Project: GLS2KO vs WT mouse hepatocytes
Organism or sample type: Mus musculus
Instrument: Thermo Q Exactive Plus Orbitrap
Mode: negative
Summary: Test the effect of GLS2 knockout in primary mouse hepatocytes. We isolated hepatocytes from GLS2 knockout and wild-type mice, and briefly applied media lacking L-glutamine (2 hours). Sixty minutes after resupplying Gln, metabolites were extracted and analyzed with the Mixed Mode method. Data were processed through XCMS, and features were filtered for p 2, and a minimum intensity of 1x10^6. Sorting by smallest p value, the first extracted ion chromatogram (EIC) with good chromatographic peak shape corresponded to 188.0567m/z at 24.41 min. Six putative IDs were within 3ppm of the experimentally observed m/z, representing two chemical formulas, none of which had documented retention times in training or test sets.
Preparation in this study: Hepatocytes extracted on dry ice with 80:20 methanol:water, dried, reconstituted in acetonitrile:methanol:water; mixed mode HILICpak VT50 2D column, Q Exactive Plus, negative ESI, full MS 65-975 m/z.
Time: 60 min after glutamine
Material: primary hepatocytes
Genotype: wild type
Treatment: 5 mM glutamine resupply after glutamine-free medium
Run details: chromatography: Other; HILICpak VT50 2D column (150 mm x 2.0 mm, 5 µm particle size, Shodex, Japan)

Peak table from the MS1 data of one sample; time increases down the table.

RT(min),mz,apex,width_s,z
4.47,112.8631,9.9e4,5,-
4.49,146.9662,6.1e4,9,-
4.49,741.8675,4.7e4,10,1
4.50,333.9390,1.8e5,11,1
4.50,114.9364,1.3e5,10,-
4.50,211.8831,1.3e5,11,-
4.50,265.9511,1.2e5,11,1
4.50,469.9140,1.1e5,11,1
4.50,537.9012,9.4e4,10,-
4.50,673.8808,4.7e4,11,-
4.53,127.0511,2.0e5,5,-
4.55,114.9900,2.8e5,37,1
4.55,126.7590,2.1e5,5,-
4.55,69.0096,1.1e5,15,-
4.55,101.0246,8.8e4,30,-
4.55,102.0563,7.5e4,14,-
4.55,112.0520,5.8e4,6,1
4.55,83.0253,5.4e4,11,-
4.55,112.9467,4.5e4,11,-
4.64,113.0025,5.6e4,7,-
4.64,126.9250,4.5e4,5,-
4.65,112.9688,4.3e4,6,-
4.67,114.9364,1.5e5,5,-
4.68,112.8632,2.0e5,13,-
4.68,113.1083,1.8e5,4,-
4.68,127.0511,1.6e5,5,-
4.70,112.8637,4.5e4,9,-
4.80,114.9364,1.4e5,7,-
4.80,83.0253,5.1e4,15,-
4.82,116.9347,6.6e4,39,-
4.83,157.0370,7.5e4,28,-
4.83,89.0246,6.1e4,21,-
4.85,113.1084,1.0e5,6,-
4.85,69.0095,9.5e4,12,-
4.86,134.0474,1.5e5,52,-
4.86,102.0563,1.0e5,20,-
4.86,99.0090,7.6e4,17,1
4.88,126.7597,1.4e5,4,-
4.88,127.0522,1.3e5,9,-
4.88,112.8636,1.1e5,4,-
4.88,113.1092,9.7e4,4,-
4.88,131.0352,4.8e4,25,-
4.91,127.0515,1.1e5,4,-
4.92,126.7593,1.3e5,6,-
4.92,112.8633,9.3e4,6,-
4.94,126.7589,2.2e5,5,-
4.97,99.0090,4.9e4,9,-
4.98,87.0089,1.6e5,25,1
4.98,85.0045,1.6e5,51,-
4.98,101.0246,1.3e5,11,-
4.98,69.0096,1.1e5,11,-
4.98,89.0246,9.7e4,12,1
4.98,116.9347,7.3e4,7,-
4.98,112.0519,6.3e4,91,-
5.01,126.7589,1.8e5,5,-
5.03,127.0512,2.1e5,5,-
5.03,113.1085,1.4e5,5,-
5.06,102.0562,1.4e5,11,-
5.06,242.0651,1.3e5,30,-
5.10,112.8629,1.4e5,14,-
5.12,113.1087,1.7e5,4,-
5.12,126.7599,1.2e5,6,-
5.12,398.8559,7.0e4,30,-
5.12,242.1766,5.2e4,16,1
5.13,83.0253,9.1e4,21,-
5.13,116.0719,6.5e4,18,-
5.13,466.8432,6.3e4,19,1
5.13,330.8681,5.8e4,30,-
5.14,341.9229,2.7e5,3,1
5.14,248.8436,1.7e5,7,-
5.14,215.8381,1.7e5,64,-
5.14,262.8802,1.1e5,30,-
5.14,318.7380,1.1e5,7,-
5.14,270.8125,7.8e4,7,-
5.14,300.9221,6.2e4,12,-
5.14,250.8408,5.3e4,7,-
5.14,254.8177,4.6e4,4,-
5.14,534.8302,4.6e4,20,-
5.14,355.9385,4.3e4,4,1
5.17,102.0563,1.6e5,7,-
5.17,144.0669,8.9e4,79,-
5.17,96.9603,8.0e4,28,-
5.17,217.8363,7.3e4,61,-
5.17,310.0527,6.9e4,30,1
5.17,113.0246,6.5e4,5,-
5.17,302.1017,6.2e4,13,1
5.17,306.9690,6.0e4,8,-
5.17,170.0438,5.3e4,23,-
5.17,198.0752,5.1e4,19,1
5.17,158.0825,4.9e4,20,-
5.17,378.0405,4.3e4,28,-
5.19,114.9365,2.6e5,23,1
5.19,130.0874,2.3e5,38,1
5.19,89.0246,1.6e5,12,-
5.19,101.0246,1.4e5,19,1
5.19,69.0096,1.2e5,11,-
5.19,127.0523,8.9e4,6,-
5.19,126.9252,8.2e4,6,-
5.19,161.0458,5.4e4,10,-
5.19,119.0353,5.2e4,11,-
5.19,187.1092,4.9e4,13,-
5.19,228.9945,4.8e4,29,-
5.19,127.6024,4.7e4,10,-
5.19,126.2137,4.5e4,13,-
5.20,400.9107,1.5e5,4,-
5.20,468.8983,1.3e5,3,-
5.20,292.7739,1.3e5,4,-
5.20,536.8847,7.2e4,4,-
5.20,604.8739,5.2e4,4,-
5.22,332.9229,2.8e5,4,-
5.22,416.8846,1.5e5,3,-
5.22,568.8349,6.5e4,3,-
5.23,432.8584,2.1e5,9,1
5.23,500.8457,1.1e5,5,-
5.23,584.8082,7.2e4,5,-
5.23,668.7706,4.5e4,5,1
5.28,616.7578,2.8e5,20,1
5.28,516.8194,2.1e5,8,1
5.28,700.7203,2.1e5,13,1
5.28,128.8099,1.8e5,5,-
5.28,716.6940,1.5e5,17,1
5.28,600.7819,1.5e5,8,1
5.28,129.1093,1.4e5,6,-
5.28,784.6829,1.1e5,19,1
5.28,684.7463,1.1e5,6,1
5.28,768.7095,8.0e4,7,1
5.28,868.6452,7.3e4,17,1
5.28,852.6719,4.8e4,13,1
5.28,300.8793,4.1e4,19,-
5.31,632.7315,2.4e5,18,1
5.31,800.6562,8.6e4,17,1
5.34,129.1104,4.9e4,9,-
5.39,102.0562,7.3e4,5,-
5.42,466.8043,2.4e5,19,-
5.42,718.6919,7.7e4,18,1
5.42,465.8097,5.0e4,17,-
5.42,884.6187,4.3e4,13,-
5.42,384.8411,4.2e4,19,-
5.43,129.1093,1.4e5,13,1
5.47,100.9463,5.8e4,9,-
5.50,128.8101,1.3e5,6,-
5.50,126.7592,7.1e4,7,-
5.53,69.0096,1.2e5,46,-
5.53,225.0621,8.9e4,14,-
5.53,158.9704,6.4e4,49,-
5.53,113.0246,5.3e4,13,1
5.53,83.0253,4.8e4,11,-
5.53,71.0140,4.6e4,9,-
5.54,179.0565,1.8e5,16,1
5.56,91.0039,2.8e5,50,1
5.56,101.0246,1.4e5,42,1
5.56,128.8108,5.3e4,8,-
5.62,124.9917,6.0e4,11,-
5.67,172.9861,1.5e5,12,-
5.67,157.0121,1.1e5,11,1
5.67,121.0298,7.7e4,16,-
5.67,83.0253,6.0e4,8,-
5.68,87.0089,6.2e4,10,-
5.68,125.0182,4.9e4,8,-
5.70,128.8099,7.2e4,5,-
5.70,112.8630,5.5e4,5,-
5.70,102.9337,4.4e4,6,-
5.71,127.0523,5.4e4,6,-
5.73,187.0018,2.6e5,12,1
5.73,302.1017,1.3e5,14,1
5.73,164.0720,5.4e4,20,-
5.76,102.9332,4.9e4,9,-
5.79,171.0279,2.3e5,13,1
5.79,126.7600,9.0e4,5,-
5.79,83.0253,7.4e4,7,-
5.79,258.0390,6.0e4,39,-
5.85,126.7589,2.0e5,11,-
5.85,215.8381,9.4e4,29,-
5.86,127.0513,1.9e5,20,-
5.91,187.1092,5.0e4,38,-
5.94,126.7600,8.4e4,8,-
5.95,178.0514,1.1e5,8,-
5.95,125.0183,1.1e5,10,1
5.95,228.9945,6.4e4,34,-
5.97,71.0140,2.4e5,7,1
5.98,85.0045,1.4e5,62,-
5.98,96.9603,1.0e5,35,-
5.98,83.0253,8.6e4,16,-
5.98,148.9046,7.0e4,6,-
5.98,146.9066,6.7e4,7,-
5.98,160.0619,6.3e4,15,1
5.98,162.8806,4.6e4,6,-
6.00,102.0563,1.8e5,35,-
6.03,148.0441,7.8e4,15,-
6.03,316.7400,5.2e4,18,-
6.05,114.9365,2.0e5,35,-
6.05,126.7589,2.0e5,4,-
6.05,371.9340,1.9e5,15,1
6.05,276.7998,1.7e5,12,-
6.05,327.9075,1.3e5,17,-
6.05,142.9965,9.8e4,27,-
6.05,116.9348,8.9e4,37,-
6.05,242.0652,6.2e4,20,-
6.06,484.8719,1.4e5,4,-
6.06,416.8847,1.1e5,4,-
